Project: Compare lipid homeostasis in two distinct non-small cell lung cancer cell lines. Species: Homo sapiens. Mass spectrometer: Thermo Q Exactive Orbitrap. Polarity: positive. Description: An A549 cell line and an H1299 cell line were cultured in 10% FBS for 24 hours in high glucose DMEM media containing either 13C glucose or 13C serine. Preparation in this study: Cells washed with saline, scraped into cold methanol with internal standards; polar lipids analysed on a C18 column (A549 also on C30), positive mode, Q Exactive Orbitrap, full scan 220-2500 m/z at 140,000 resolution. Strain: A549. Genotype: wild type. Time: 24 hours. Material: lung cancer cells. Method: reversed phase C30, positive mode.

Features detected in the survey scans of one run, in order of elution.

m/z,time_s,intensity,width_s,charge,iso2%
1572.1636,1049,2.6e5,7,-,-
691.6704,1050,2.8e5,8,-,-
830.5660,1050,5.0e5,7,-,-
751.5366,1051,8.3e5,7,-,-
610.1833,1051,6.1e5,5,1,43
1547.1548,1051,3.8e5,16,-,-
700.5394,1051,3.1e5,5,-,-
691.5104,1052,7.9e5,7,1,-
755.5389,1052,7.4e5,17,-,-
1044.9281,1052,6.8e5,12,1,-
1477.1457,1052,6.0e5,6,-,-
825.6399,1052,5.6e5,13,-,-
522.5968,1052,5.1e5,9,1,-
1541.1321,1052,5.0e5,9,-,-
926.5818,1052,4.4e5,20,-,-
783.6525,1052,3.5e5,16,-,-
1472.1257,1052,3.3e5,6,1,-
722.5623,1052,2.7e5,5,-,-
703.5471,1052,2.7e5,7,-,-
608.5508,1052,2.0e5,6,-,-
287.2147,1052,1.9e5,11,-,-
699.5373,1053,3.8e5,5,-,-
325.3098,1053,2.1e5,18,-,-
776.7142,1054,3.4e5,23,-,-
1073.3090,1055,7.1e5,7,1,-
1072.3073,1055,6.5e5,7,-,-
606.5448,1055,5.8e5,9,1,-
1464.0991,1055,5.7e5,11,1,-
1502.1550,1055,4.8e5,14,1,85
756.5778,1055,3.5e5,5,-,-
979.9002,1055,3.2e5,8,-,-
711.5157,1055,3.2e5,9,-,-
1483.1633,1055,2.6e5,8,1,-
1489.1802,1055,2.3e5,7,-,-
927.5885,1055,2.2e5,8,-,-
1534.1897,1055,1.9e5,7,-,-
1499.1467,1055,5.9e5,7,1,89
746.5430,1055,5.1e5,5,-,-
1468.1120,1055,3.8e5,18,-,-
750.5582,1056,9.8e5,6,-,-
